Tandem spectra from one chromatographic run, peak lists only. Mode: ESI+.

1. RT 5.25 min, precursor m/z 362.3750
Product m/z & RA \\
359.085 & 21 \\
351.129 & 24 \\
343.993 & 22 \\
343.062 & 130 \\
340.021 & 50 \\
335.116 & 26 \\
334.119 & 55 \\
333.095 & 233 \\
330.137 & 21 \\
329.097 & 38 \\
327.758 & 21 \\
325.041 & 88 \\
316.200 & 47 \\
315.092 & 70 \\
307.006 & 22 \\
287.103 & 43 \\
279.986 & 37 \\
271.029 & 28 \\
251.036 & 20 \\
249.868 & 18 \\
236.994 & 24 \\
231.071 & 60 \\
216.053 & 24 \\
210.064 & 83 \\
209.053 & 404 \\
208.034 & 163 \\
193.948 & 85 \\
193.009 & 999 \\
167.040 & 23 \\
165.000 & 28 \\
162.088 & 77 \\
154.980 & 20 \\
153.004 & 18 \\
136.071 & 22 \\

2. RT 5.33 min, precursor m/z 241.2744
Product m/z & RA \\
223.078 & 48 \\
210.048 & 18 \\
209.037 & 999 \\
198.983 & 22 \\
195.038 & 37 \\
193.004 & 19 \\
191.035 & 342 \\
183.028 & 128 \\
181.020 & 147 \\
177.031 & 132 \\
171.004 & 47 \\
169.052 & 320 \\
167.001 & 268 \\
165.046 & 420 \\
163.041 & 17 \\
155.060 & 342 \\
153.018 & 74 \\
151.013 & 74 \\
149.989 & 22 \\
147.093 & 11 \\
141.043 & 445 \\
137.015 & 147 \\
135.122 & 17 \\
127.029 & 134 \\
125.087 & 30 \\
123.042 & 188 \\
113.048 & 35 \\

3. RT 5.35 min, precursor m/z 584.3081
Product m/z & RA \\
568.238 & 84 \\
566.032 & 140 \\
565.286 & 88 \\
549.536 & 169 \\
541.174 & 105 \\
523.200 & 122 \\
465.545 & 124 \\
462.484 & 277 \\
448.545 & 216 \\
448.053 & 277 \\
447.539 & 500 \\
447.069 & 383 \\
446.536 & 919 \\
446.075 & 776 \\
445.536 & 310 \\
434.039 & 116 \\
432.097 & 999 \\
431.107 & 551 \\
430.115 & 631 \\
416.664 & 84 \\
390.242 & 95 \\
378.013 & 110 \\
373.103 & 106 \\
360.116 & 91 \\
356.974 & 237 \\
345.902 & 113 \\
343.914 & 127 \\
342.939 & 296 \\
321.046 & 288 \\
319.121 & 99 \\
298.960 & 98 \\
282.912 & 360 \\
241.045 & 451 \\
209.102 & 232 \\
193.034 & 517 \\
190.991 & 86 \\

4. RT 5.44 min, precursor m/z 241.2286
Product m/z & RA \\
224.991 & 11 \\
223.167 & 33 \\
222.932 & 13 \\
221.961 & 38 \\
209.049 & 999 \\
199.172 & 29 \\
195.045 & 31 \\
192.973 & 26 \\
191.085 & 215 \\
183.791 & 16 \\
182.989 & 232 \\
181.026 & 124 \\
177.061 & 128 \\
171.018 & 24 \\
169.042 & 306 \\
166.974 & 244 \\
165.036 & 398 \\
163.054 & 26 \\
155.041 & 346 \\
153.072 & 65 \\
150.983 & 46 \\
149.049 & 18 \\
141.035 & 378 \\
137.028 & 96 \\
135.039 & 63 \\
127.056 & 84 \\
124.897 & 22 \\
123.069 & 190 \\
113.122 & 29 \\

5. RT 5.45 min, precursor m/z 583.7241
Product m/z & RA \\
567.529 & 237 \\
567.210 & 655 \\
566.142 & 709 \\
565.176 & 591 \\
564.090 & 480 \\
552.072 & 615 \\
549.910 & 403 \\
549.608 & 311 \\
539.050 & 582 \\
537.904 & 999 \\
537.271 & 341 \\
536.944 & 230 \\
521.969 & 284 \\
520.040 & 353 \\
519.070 & 296 \\
518.097 & 259 \\
494.117 & 275 \\
481.126 & 247 \\
480.037 & 265 \\
478.403 & 364 \\
456.113 & 299 \\
448.540 & 342 \\
446.094 & 387 \\
430.524 & 391 \\
375.013 & 475 \\
358.112 & 261 \\
356.950 & 336 \\
342.002 & 479 \\
341.048 & 342 \\
329.953 & 345 \\
321.075 & 444 \\
315.941 & 369 \\
283.915 & 381 \\
282.955 & 613 \\
209.078 & 560 \\
193.005 & 774 \\

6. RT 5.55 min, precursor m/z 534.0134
Product m/z & RA \\
517.071 & 63 \\
516.073 & 97 \\
515.014 & 80 \\
513.989 & 104 \\
489.898 & 118 \\
376.340 & 185 \\
375.907 & 227 \\
351.125 & 66 \\
347.351 & 66 \\
346.986 & 90 \\
346.409 & 226 \\
346.026 & 150 \\
345.728 & 213 \\
345.283 & 302 \\
344.834 & 208 \\
344.402 & 144 \\
343.898 & 98 \\
343.318 & 55 \\
326.904 & 186 \\
325.953 & 999 \\
324.921 & 55 \\
323.948 & 152 \\
311.958 & 67 \\
310.953 & 62 \\
297.008 & 71 \\
293.967 & 107 \\
292.980 & 109 \\
287.867 & 55 \\
281.005 & 139 \\
279.983 & 116 \\
266.930 & 124 \\
265.954 & 112 \\
255.908 & 67 \\
253.951 & 81 \\
236.023 & 64 \\
209.065 & 102 \\

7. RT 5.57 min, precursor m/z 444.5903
Product m/z & RA \\
429.970 & 31 \\
429.058 & 27 \\
404.008 & 13 \\
403.032 & 16 \\
402.123 & 16 \\
393.313 & 32 \\
393.012 & 18 \\
392.131 & 19 \\
360.928 & 16 \\
350.326 & 10 \\
342.050 & 14 \\
341.033 & 103 \\
340.058 & 999 \\
339.088 & 88 \\
282.987 & 14 \\
210.077 & 83 \\
209.055 & 894 \\
191.036 & 25 \\
166.981 & 14 \\
149.080 & 12 \\

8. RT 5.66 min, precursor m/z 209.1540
Product m/z & RA \\
192.995 & 55 \\
191.991 & 23 \\
191.058 & 676 \\
181.090 & 999 \\
178.991 & 11 \\
177.001 & 212 \\
167.022 & 39 \\
165.062 & 84 \\
163.050 & 185 \\
159.060 & 61 \\
158.845 & 13 \\
151.106 & 22 \\
150.027 & 44 \\
148.982 & 96 \\
137.056 & 18 \\
135.050 & 179 \\
133.045 & 76 \\
132.131 & 31 \\
131.082 & 27 \\
123.030 & 191 \\
122.097 & 11 \\
121.077 & 84 \\
119.152 & 12 \\
117.053 & 40 \\
115.071 & 17 \\
113.144 & 54 \\
108.071 & 14 \\
105.088 & 103 \\

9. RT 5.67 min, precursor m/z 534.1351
Product m/z & RA \\
517.073 & 180 \\
516.094 & 187 \\
515.126 & 185 \\
514.094 & 161 \\
491.043 & 200 \\
489.940 & 782 \\
489.072 & 116 \\
488.045 & 223 \\
473.090 & 110 \\
470.048 & 108 \\
462.041 & 122 \\
444.006 & 134 \\
428.966 & 110 \\
376.250 & 219 \\
375.889 & 191 \\
347.814 & 142 \\
347.413 & 126 \\
347.109 & 118 \\
346.097 & 246 \\
345.684 & 261 \\
345.420 & 186 \\
345.027 & 257 \\
344.719 & 328 \\
327.931 & 143 \\
326.993 & 208 \\
325.969 & 999 \\
323.998 & 148 \\
296.995 & 156 \\
293.887 & 105 \\
292.964 & 215 \\
280.056 & 122 \\
265.942 & 103 \\
264.955 & 194 \\
253.946 & 119 \\
209.969 & 114 \\
209.036 & 149 \\

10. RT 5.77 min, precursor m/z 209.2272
Product m/z & RA \\
193.011 & 83 \\
191.044 & 999 \\
184.991 & 14 \\
182.053 & 26 \\
181.021 & 80 \\
176.972 & 165 \\
167.156 & 48 \\
165.091 & 92 \\
163.038 & 267 \\
161.053 & 14 \\
158.955 & 39 \\
151.022 & 26 \\
150.010 & 54 \\
149.017 & 96 \\
147.131 & 31 \\
137.135 & 44 \\
135.070 & 212 \\
134.109 & 12 \\
133.116 & 108 \\
132.024 & 66 \\
131.084 & 11 \\
123.056 & 288 \\
119.015 & 21 \\
117.142 & 14 \\
115.035 & 71 \\
107.108 & 23 \\
102.981 & 35 \\

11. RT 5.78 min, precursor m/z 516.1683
Product m/z & RA \\
500.183 & 386 \\
499.083 & 750 \\
498.134 & 999 \\
497.141 & 877 \\
496.300 & 175 \\
496.104 & 397 \\
485.018 & 307 \\
483.176 & 259 \\
482.039 & 327 \\
473.047 & 237 \\
472.047 & 387 \\
471.119 & 252 \\
470.028 & 248 \\
469.026 & 188 \\
467.175 & 190 \\
466.333 & 226 \\
455.077 & 364 \\
454.007 & 178 \\
444.069 & 251 \\
441.135 & 338 \\
440.109 & 226 \\
426.090 & 418 \\
421.145 & 184 \\
412.118 & 303 \\
352.100 & 181 \\
335.113 & 388 \\
330.907 & 173 \\
329.193 & 189 \\
326.861 & 254 \\
309.019 & 943 \\
308.057 & 419 \\
306.999 & 302 \\
266.957 & 225 \\
265.007 & 411 \\
209.045 & 806 \\
193.004 & 190 \\

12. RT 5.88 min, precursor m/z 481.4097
Product m/z & RA \\
465.211 & 41 \\
464.235 & 259 \\
463.263 & 999 \\
462.172 & 53 \\
451.280 & 36 \\
449.061 & 25 \\
448.127 & 29 \\
446.248 & 93 \\
445.221 & 85 \\
435.252 & 29 \\
434.237 & 258 \\
433.268 & 903 \\
429.274 & 33 \\
428.237 & 47 \\
421.488 & 26 \\
416.226 & 80 \\
415.286 & 44 \\
410.144 & 58 \\
376.083 & 37 \\
373.277 & 86 \\
365.207 & 25 \\
282.139 & 28 \\
262.147 & 49 \\
261.112 & 341 \\
257.087 & 25 \\
245.075 & 33 \\
244.173 & 28 \\
243.098 & 61 \\
227.101 & 64 \\
226.140 & 63 \\
215.094 & 190 \\
211.112 & 32 \\
209.113 & 35 \\
189.069 & 37 \\
172.104 & 29 \\
145.056 & 25 \\

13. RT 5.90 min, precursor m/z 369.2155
Product m/z & RA \\
352.139 & 20 \\
351.112 & 48 \\
350.086 & 63 \\
349.101 & 21 \\
348.431 & 15 \\
348.057 & 15 \\
347.056 & 16 \\
345.990 & 24 \\
340.837 & 26 \\
337.968 & 15 \\
336.929 & 19 \\
328.002 & 104 \\
326.979 & 334 \\
326.201 & 103 \\
324.101 & 19 \\
323.111 & 26 \\
319.777 & 16 \\
308.228 & 31 \\
306.145 & 20 \\
252.084 & 17 \\
229.000 & 212 \\
210.054 & 140 \\
209.060 & 999 \\
208.048 & 38 \\
207.020 & 30 \\
194.053 & 18 \\
192.990 & 25 \\
191.072 & 18 \\
188.928 & 17 \\
187.028 & 37 \\
176.092 & 17 \\
167.053 & 106 \\
160.983 & 48 \\
159.178 & 15 \\
149.023 & 35 \\
140.047 & 53 \\

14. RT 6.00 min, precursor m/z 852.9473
Product m/z & RA \\
708.396 & 116 \\
707.404 & 470 \\
706.433 & 999 \\
561.372 & 16 \\
560.365 & 34 \\
399.363 & 48 \\
398.301 & 239 \\
381.328 & 14 \\
380.346 & 32 \\

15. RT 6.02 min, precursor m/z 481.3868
Product m/z & RA \\
473.071 & 135 \\
470.452 & 191 \\
465.118 & 392 \\
464.145 & 999 \\
463.221 & 738 \\
462.160 & 482 \\
451.157 & 200 \\
450.091 & 194 \\
449.122 & 320 \\
448.161 & 195 \\
445.274 & 150 \\
438.158 & 245 \\
437.150 & 194 \\
434.050 & 136 \\
433.238 & 565 \\
427.023 & 138 \\
421.184 & 274 \\
419.989 & 143 \\
417.277 & 149 \\
416.066 & 143 \\
407.119 & 193 \\
405.995 & 142 \\
399.333 & 135 \\
395.098 & 136 \\
382.093 & 156 \\
378.034 & 213 \\
376.058 & 285 \\
300.075 & 468 \\
282.080 & 165 \\
274.023 & 191 \\
273.039 & 251 \\
271.991 & 254 \\
261.137 & 136 \\
244.189 & 162 \\
209.132 & 578 \\
193.067 & 191 \\

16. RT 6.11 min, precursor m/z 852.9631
Product m/z & RA \\
841.554 & 10 \\
836.482 & 13 \\
834.095 & 12 \\
832.998 & 13 \\
832.254 & 11 \\
778.585 & 12 \\
724.912 & 18 \\
718.022 & 11 \\
712.022 & 10 \\
708.396 & 119 \\
707.413 & 519 \\
706.415 & 999 \\
668.273 & 12 \\
643.985 & 18 \\
642.023 & 13 \\
561.437 & 21 \\
560.376 & 26 \\
400.391 & 13 \\
399.369 & 78 \\
398.336 & 241 \\
381.193 & 12 \\
380.332 & 33 \\
332.084 & 10 \\

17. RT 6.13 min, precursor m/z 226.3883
Product m/z & RA \\
209.122 & 145 \\
208.009 & 388 \\
207.021 & 685 \\
206.126 & 172 \\
190.962 & 276 \\
183.036 & 999 \\
181.182 & 357 \\
170.053 & 124 \\
168.055 & 118 \\
165.002 & 548 \\
164.803 & 163 \\
149.959 & 183 \\
123.991 & 211 \\
121.080 & 245 \\

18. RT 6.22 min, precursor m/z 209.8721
Product m/z & RA \\
206.053 & 83 \\
193.022 & 68 \\
192.245 & 22 \\
192.017 & 14 \\
191.023 & 999 \\
181.027 & 274 \\
180.053 & 182 \\
176.966 & 371 \\
167.023 & 114 \\
165.833 & 24 \\
164.875 & 58 \\
162.928 & 64 \\
159.012 & 91 \\
151.114 & 40 \\
149.989 & 88 \\
148.937 & 218 \\
147.073 & 131 \\
135.030 & 207 \\
132.885 & 139 \\
132.084 & 81 \\
123.101 & 54 \\
123.010 & 246 \\
121.146 & 83 \\
119.083 & 27 \\
116.991 & 40 \\
107.016 & 35 \\
104.999 & 84 \\
103.074 & 49 \\

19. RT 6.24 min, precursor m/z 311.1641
Product m/z & RA \\
300.679 & 23 \\
294.094 & 36 \\
293.022 & 132 \\
292.013 & 421 \\
291.056 & 72 \\
284.139 & 40 \\
283.106 & 529 \\
281.167 & 39 \\
280.850 & 36 \\
269.835 & 33 \\
267.056 & 53 \\
266.093 & 250 \\
265.139 & 175 \\
249.135 & 47 \\
238.014 & 27 \\
232.079 & 31 \\
222.110 & 64 \\
220.998 & 41 \\
220.057 & 377 \\
211.065 & 29 \\
209.059 & 33 \\
207.077 & 27 \\
205.070 & 65 \\
202.991 & 28 \\
200.998 & 25 \\
193.051 & 53 \\
183.893 & 41 \\
174.990 & 24 \\
163.978 & 41 \\
148.037 & 43 \\
146.057 & 205 \\
130.066 & 76 \\
121.096 & 126 \\
120.080 & 999 \\
118.039 & 46 \\
103.078 & 40 \\

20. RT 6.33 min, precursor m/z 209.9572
Product m/z & RA \\
193.089 & 12 \\
192.865 & 23 \\
192.010 & 66 \\
191.057 & 999 \\
181.051 & 14 \\
177.030 & 183 \\
176.022 & 34 \\
167.108 & 59 \\
166.931 & 100 \\
165.161 & 90 \\
164.098 & 80 \\
163.024 & 238 \\
162.007 & 29 \\
159.081 & 112 \\
158.834 & 18 \\
152.115 & 26 \\
151.101 & 15 \\
149.094 & 120 \\
147.170 & 40 \\
138.110 & 16 \\
137.087 & 82 \\
136.019 & 18 \\
135.077 & 161 \\
133.175 & 38 \\
132.979 & 133 \\
124.050 & 24 \\
123.067 & 304 \\
121.071 & 47 \\
109.036 & 79 \\
108.083 & 38 \\
107.061 & 13 \\
103.116 & 15 \\

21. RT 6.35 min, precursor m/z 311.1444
Product m/z & RA \\
294.193 & 32 \\
293.059 & 179 \\
292.072 & 999 \\
291.102 & 123 \\
287.883 & 20 \\
283.084 & 199 \\
282.057 & 34 \\
281.087 & 284 \\
268.967 & 16 \\
268.020 & 21 \\
267.024 & 44 \\
266.125 & 99 \\
265.038 & 204 \\
263.097 & 62 \\
251.090 & 25 \\
249.100 & 31 \\
220.098 & 156 \\
214.980 & 19 \\
209.054 & 47 \\
205.078 & 20 \\
204.062 & 40 \\
203.055 & 268 \\
193.119 & 33 \\
184.004 & 19 \\
176.953 & 19 \\
158.934 & 17 \\
149.042 & 22 \\
148.076 & 18 \\
146.062 & 84 \\
136.043 & 16 \\
131.128 & 19 \\
130.069 & 33 \\
120.096 & 453 \\
103.091 & 23 \\

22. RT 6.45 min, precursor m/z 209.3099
Product m/z & RA \\
193.084 & 27 \\
191.024 & 999 \\
181.084 & 99 \\
177.013 & 250 \\
168.039 & 69 \\
167.000 & 346 \\
165.115 & 26 \\
163.066 & 463 \\
161.117 & 45 \\
152.959 & 28 \\
149.022 & 116 \\
147.020 & 19 \\
145.141 & 23 \\
137.100 & 139 \\
135.100 & 78 \\
134.899 & 81 \\
132.985 & 157 \\
131.960 & 32 \\
130.959 & 21 \\
123.100 & 257 \\
117.053 & 65 \\
113.116 & 33 \\
107.053 & 31 \\
105.084 & 87 \\

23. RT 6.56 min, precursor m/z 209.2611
Product m/z & RA \\
207.084 & 20 \\
193.928 & 42 \\
192.938 & 31 \\
192.051 & 12 \\
191.035 & 999 \\
189.085 & 19 \\
181.073 & 153 \\
179.084 & 20 \\
177.865 & 17 \\
176.977 & 243 \\
166.947 & 241 \\
165.114 & 188 \\
163.043 & 259 \\
159.009 & 127 \\
153.059 & 12 \\
151.057 & 35 \\
149.930 & 36 \\
149.023 & 39 \\
147.178 & 16 \\
139.054 & 12 \\
137.060 & 46 \\
135.075 & 212 \\
132.964 & 56 \\
131.897 & 47 \\
130.985 & 51 \\
123.057 & 267 \\
122.063 & 63 \\
120.986 & 18 \\
115.080 & 15 \\
111.147 & 14 \\
109.018 & 78 \\
105.072 & 105 \\
103.103 & 32 \\
102.935 & 33 \\

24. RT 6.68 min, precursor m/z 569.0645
Product m/z & RA \\
552.375 & 137 \\
551.299 & 470 \\
550.277 & 448 \\
549.338 & 999 \\
538.256 & 33 \\
535.151 & 41 \\
534.394 & 49 \\
533.373 & 124 \\
532.360 & 91 \\
531.297 & 211 \\
524.063 & 33 \\
522.374 & 90 \\
521.412 & 237 \\
520.340 & 170 \\
519.322 & 483 \\
515.379 & 36 \\
504.394 & 51 \\
503.334 & 157 \\
502.311 & 78 \\
501.343 & 120 \\
489.130 & 28 \\
483.343 & 31 \\
465.331 & 26 \\
456.255 & 25 \\
455.294 & 121 \\
423.022 & 24 \\
408.145 & 26 \\
359.961 & 29 \\
359.140 & 42 \\
357.946 & 26 \\
262.081 & 49 \\
261.111 & 192 \\
243.070 & 36 \\
226.031 & 32 \\
215.101 & 99 \\
189.123 & 25 \\

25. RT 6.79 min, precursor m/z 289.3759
Product m/z & RA \\
271.090 & 106 \\
262.058 & 112 \\
261.064 & 999 \\
259.022 & 14 \\
246.999 & 20 \\
246.089 & 329 \\
235.088 & 15 \\
234.072 & 31 \\
217.970 & 28 \\
214.147 & 13 \\
211.047 & 12 \\
189.932 & 18 \\
172.001 & 14 \\
171.101 & 19 \\
146.072 & 11 \\
143.999 & 59 \\
119.036 & 11 \\
106.040 & 16 \\
105.075 & 96 \\

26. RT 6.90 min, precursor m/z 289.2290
Product m/z & RA \\
272.015 & 57 \\
271.064 & 211 \\
270.148 & 107 \\
269.116 & 254 \\
261.984 & 76 \\
261.051 & 999 \\
259.144 & 64 \\
255.032 & 89 \\
246.045 & 401 \\
245.067 & 159 \\
244.037 & 62 \\
243.056 & 77 \\
242.146 & 56 \\
240.950 & 114 \\
231.145 & 79 \\
229.159 & 69 \\
227.119 & 125 \\
213.009 & 73 \\
211.066 & 145 \\
209.115 & 92 \\
193.046 & 86 \\
190.146 & 70 \\
179.029 & 56 \\
165.080 & 172 \\
161.022 & 80 \\
144.024 & 120 \\
135.167 & 130 \\
133.064 & 55 \\

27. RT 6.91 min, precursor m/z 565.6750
Product m/z & RA \\
555.610 & 44 \\
549.309 & 519 \\
548.317 & 403 \\
547.312 & 999 \\
546.361 & 45 \\
546.060 & 97 \\
533.056 & 45 \\
531.465 & 55 \\
531.212 & 118 \\
530.240 & 66 \\
529.406 & 46 \\
529.172 & 86 \\
521.074 & 52 \\
519.311 & 239 \\
518.314 & 282 \\
517.335 & 859 \\
512.327 & 50 \\
504.181 & 35 \\
503.286 & 53 \\
501.344 & 46 \\
499.366 & 64 \\
494.319 & 69 \\
484.223 & 41 \\
455.281 & 145 \\
439.311 & 42 \\
427.076 & 34 \\
382.194 & 41 \\
369.123 & 36 \\
358.062 & 44 \\
355.988 & 72 \\
354.934 & 39 \\
261.122 & 235 \\
238.088 & 37 \\
226.063 & 57 \\
215.053 & 132 \\
189.060 & 59 \\

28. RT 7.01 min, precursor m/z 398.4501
Product m/z & RA \\
384.907 & 47 \\
383.198 & 46 \\
382.060 & 53 \\
381.114 & 231 \\
380.125 & 509 \\
379.378 & 33 \\
379.132 & 117 \\
367.116 & 133 \\
355.108 & 411 \\
354.126 & 999 \\
350.213 & 37 \\
345.054 & 34 \\
337.112 & 45 \\
334.898 & 36 \\
327.262 & 74 \\
322.154 & 44 \\
314.053 & 50 \\
311.156 & 45 \\
265.037 & 36 \\
221.114 & 52 \\
216.052 & 109 \\
211.100 & 49 \\
210.152 & 36 \\
209.105 & 96 \\
204.082 & 38 \\
197.928 & 40 \\
197.235 & 34 \\
195.085 & 34 \\
192.986 & 67 \\
184.067 & 40 \\
181.115 & 37 \\
165.012 & 39 \\
157.066 & 101 \\
147.056 & 36 \\
141.145 & 37 \\
128.063 & 36 \\

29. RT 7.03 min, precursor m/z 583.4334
Product m/z & RA \\
572.507 & 73 \\
567.230 & 80 \\
567.026 & 68 \\
566.325 & 512 \\
565.357 & 999 \\
564.229 & 137 \\
552.321 & 94 \\
551.359 & 643 \\
550.309 & 442 \\
547.304 & 146 \\
537.967 & 71 \\
536.378 & 155 \\
535.371 & 664 \\
534.264 & 200 \\
533.405 & 145 \\
533.238 & 380 \\
518.487 & 150 \\
517.335 & 250 \\
516.334 & 97 \\
515.249 & 165 \\
504.385 & 157 \\
503.360 & 151 \\
497.336 & 68 \\
485.409 & 83 \\
481.430 & 63 \\
479.191 & 79 \\
455.190 & 73 \\
441.325 & 136 \\
431.156 & 91 \\
385.143 & 257 \\
261.107 & 255 \\
243.094 & 134 \\
215.152 & 88 \\
214.915 & 71 \\
199.141 & 119 \\
189.153 & 160 \\

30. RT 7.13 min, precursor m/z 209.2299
Product m/z & RA \\
193.959 & 37 \\
192.937 & 64 \\
192.084 & 29 \\
191.024 & 999 \\
188.959 & 17 \\
181.236 & 41 \\
179.021 & 27 \\
176.946 & 298 \\
176.084 & 42 \\
173.209 & 25 \\
168.146 & 28 \\
166.876 & 82 \\
165.048 & 133 \\
163.014 & 312 \\
159.066 & 76 \\
153.053 & 13 \\
150.036 & 112 \\
149.016 & 56 \\
147.864 & 13 \\
147.116 & 13 \\
137.122 & 62 \\
135.059 & 131 \\
133.077 & 110 \\
132.085 & 13 \\
123.027 & 188 \\
122.115 & 33 \\
121.028 & 53 \\
117.107 & 12 \\
109.046 & 61 \\
105.020 & 68 \\

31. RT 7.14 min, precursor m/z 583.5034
Product m/z & RA \\
567.371 & 62 \\
566.369 & 383 \\
565.358 & 855 \\
564.234 & 90 \\
552.366 & 180 \\
551.337 & 458 \\
550.396 & 72 \\
549.397 & 34 \\
548.337 & 38 \\
547.355 & 156 \\
546.269 & 56 \\
539.052 & 41 \\
537.360 & 77 \\
536.513 & 34 \\
536.358 & 290 \\
535.352 & 999 \\
534.368 & 210 \\
533.324 & 599 \\
522.143 & 34 \\
517.375 & 119 \\
516.337 & 160 \\
515.329 & 207 \\
504.329 & 126 \\
503.442 & 243 \\
498.347 & 61 \\
486.383 & 38 \\
485.360 & 216 \\
471.371 & 33 \\
441.301 & 60 \\
356.021 & 34 \\
262.146 & 40 \\
261.128 & 125 \\
244.104 & 35 \\
226.085 & 42 \\
215.060 & 83 \\
189.154 & 40 \\

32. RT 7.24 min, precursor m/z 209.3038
Product m/z & RA \\
193.928 & 46 \\
192.965 & 115 \\
192.053 & 17 \\
191.005 & 999 \\
188.991 & 20 \\
177.007 & 120 \\
173.116 & 76 \\
167.014 & 72 \\
165.061 & 213 \\
163.043 & 263 \\
159.002 & 180 \\
150.196 & 15 \\
149.928 & 15 \\
149.016 & 207 \\
147.068 & 55 \\
137.091 & 205 \\
135.010 & 289 \\
132.996 & 86 \\
131.899 & 38 \\
123.086 & 326 \\
121.990 & 39 \\
121.092 & 18 \\
115.121 & 24 \\
105.102 & 116 \\

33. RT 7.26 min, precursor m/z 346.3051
Product m/z & RA \\
344.343 & 230 \\
343.871 & 108 \\
329.098 & 999 \\
328.110 & 340 \\
327.238 & 110 \\
327.036 & 348 \\
326.789 & 281 \\
326.226 & 112 \\
325.948 & 601 \\
319.105 & 100 \\
317.042 & 156 \\
315.054 & 102 \\
310.053 & 147 \\
305.129 & 156 \\
303.042 & 132 \\
302.060 & 140 \\
299.086 & 221 \\
287.181 & 102 \\
271.128 & 229 \\
257.102 & 122 \\
242.053 & 95 \\
225.981 & 96 \\
221.030 & 164 \\
217.189 & 132 \\
210.178 & 94 \\
209.020 & 230 \\
203.071 & 588 \\
202.033 & 521 \\
158.112 & 123 \\
139.128 & 105 \\

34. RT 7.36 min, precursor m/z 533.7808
Product m/z & RA \\
517.344 & 583 \\
516.889 & 63 \\
516.417 & 87 \\
516.228 & 182 \\
515.327 & 999 \\
504.168 & 113 \\
503.316 & 138 \\
499.312 & 234 \\
497.342 & 72 \\
490.942 & 44 \\
489.899 & 127 \\
489.123 & 39 \\
487.274 & 108 \\
486.278 & 224 \\
485.480 & 113 \\
485.308 & 498 \\
470.523 & 37 \\
457.313 & 36 \\
444.976 & 62 \\
429.014 & 74 \\
355.290 & 46 \\
309.307 & 48 \\
297.144 & 36 \\
283.844 & 39 \\
261.202 & 61 \\
261.024 & 134 \\
253.201 & 51 \\
245.076 & 38 \\
243.060 & 56 \\
227.211 & 41 \\
226.078 & 47 \\
225.051 & 55 \\
190.152 & 49 \\
189.055 & 77 \\
183.110 & 48 \\
172.019 & 36 \\

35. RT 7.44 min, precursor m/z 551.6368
Product m/z & RA \\
535.353 & 85 \\
534.313 & 316 \\
533.337 & 999 \\
532.349 & 178 \\
531.459 & 12 \\
517.325 & 12 \\
516.362 & 31 \\
515.349 & 120 \\
505.742 & 11 \\
505.271 & 13 \\
504.350 & 88 \\
503.353 & 350 \\
498.355 & 13 \\
497.321 & 56 \\
486.346 & 52 \\
485.310 & 106 \\
407.175 & 13 \\
268.094 & 10 \\
261.107 & 58 \\
215.055 & 14 \\
189.138 & 16 \\

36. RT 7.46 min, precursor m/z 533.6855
Product m/z & RA \\
522.650 & 39 \\
517.948 & 40 \\
517.330 & 999 \\
516.340 & 176 \\
515.352 & 730 \\
514.188 & 84 \\
503.502 & 47 \\
503.236 & 41 \\
502.835 & 31 \\
500.202 & 48 \\
499.353 & 280 \\
498.370 & 44 \\
489.918 & 130 \\
489.042 & 34 \\
487.348 & 138 \\
486.984 & 53 \\
486.443 & 38 \\
486.190 & 47 \\
485.407 & 93 \\
484.189 & 36 \\
482.300 & 39 \\
462.957 & 41 \\
442.725 & 35 \\
439.291 & 36 \\
433.084 & 29 \\
346.365 & 38 \\
345.191 & 45 \\
327.062 & 36 \\
325.962 & 120 \\
325.061 & 33 \\
313.054 & 38 \\
309.227 & 46 \\
307.204 & 29 \\
211.058 & 32 \\
189.104 & 72 \\
157.116 & 41 \\

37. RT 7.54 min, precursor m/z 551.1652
Product m/z & RA \\
535.405 & 11 \\
534.322 & 314 \\
533.328 & 999 \\
532.371 & 173 \\
531.354 & 414 \\
519.309 & 15 \\
516.320 & 42 \\
515.344 & 133 \\
514.256 & 10 \\
513.340 & 26 \\
504.257 & 21 \\
503.350 & 115 \\
502.338 & 47 \\
501.338 & 220 \\
498.432 & 29 \\
497.354 & 42 \\
489.296 & 12 \\
486.385 & 44 \\
485.322 & 78 \\
483.329 & 20 \\
313.267 & 18 \\
261.158 & 120 \\
226.049 & 10 \\
223.144 & 11 \\
215.076 & 28 \\
189.112 & 25 \\
172.147 & 13 \\

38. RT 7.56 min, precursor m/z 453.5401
Product m/z & RA \\
444.796 & 221 \\
444.293 & 449 \\
443.678 & 219 \\
443.294 & 559 \\
442.675 & 254 \\
437.162 & 434 \\
436.200 & 364 \\
435.797 & 348 \\
435.196 & 999 \\
434.235 & 907 \\
428.711 & 218 \\
426.742 & 239 \\
426.229 & 459 \\
422.142 & 311 \\
421.108 & 219 \\
410.999 & 283 \\
409.297 & 233 \\
408.226 & 318 \\
407.728 & 232 \\
407.398 & 303 \\
404.322 & 410 \\
399.790 & 461 \\
399.256 & 435 \\
394.977 & 262 \\
391.269 & 213 \\
390.821 & 346 \\
390.208 & 436 \\
381.279 & 326 \\
362.184 & 253 \\
354.039 & 417 \\
353.103 & 242 \\
349.134 & 214 \\
348.116 & 317 \\
245.038 & 714 \\
209.957 & 246 \\
209.090 & 512 \\

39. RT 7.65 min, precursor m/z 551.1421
Product m/z & RA \\
535.288 & 21 \\
534.959 & 10 \\
534.280 & 310 \\
533.331 & 999 \\
532.346 & 57 \\
531.505 & 24 \\
531.275 & 120 \\
517.281 & 26 \\
516.262 & 62 \\
515.324 & 99 \\
504.313 & 25 \\
503.328 & 75 \\
502.351 & 45 \\
501.331 & 40 \\
498.353 & 45 \\
497.343 & 102 \\
486.262 & 81 \\
485.323 & 172 \\
353.209 & 13 \\
345.178 & 10 \\
297.022 & 12 \\
262.140 & 11 \\
261.140 & 18 \\
257.241 & 14 \\
215.136 & 16 \\
189.117 & 41 \\

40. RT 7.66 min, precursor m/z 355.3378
Product m/z & RA \\
338.003 & 71 \\
337.062 & 294 \\
328.043 & 55 \\
327.090 & 125 \\
309.064 & 37 \\
308.066 & 272 \\
307.060 & 999 \\
290.077 & 129 \\
289.061 & 560 \\
280.105 & 37 \\
279.102 & 204 \\
264.054 & 13 \\
261.989 & 40 \\
261.101 & 76 \\
246.112 & 22 \\
236.141 & 13 \\
235.121 & 11 \\
221.029 & 11 \\
203.065 & 10 \\
190.025 & 10 \\
189.061 & 40 \\
174.061 & 10 \\
173.068 & 77 \\
162.091 & 25 \\
152.996 & 10 \\
134.042 & 14 \\

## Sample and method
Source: Fungi
Mass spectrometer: amaZon X
Preparation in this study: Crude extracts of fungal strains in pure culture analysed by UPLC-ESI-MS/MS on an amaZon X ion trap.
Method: UPLC-ESI-MS/MS, amaZon X
Material: crude extract of pure fungal culture
Setting: root endosphere isolate
Title: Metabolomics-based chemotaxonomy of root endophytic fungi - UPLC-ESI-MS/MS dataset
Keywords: Endophytes, Fungi
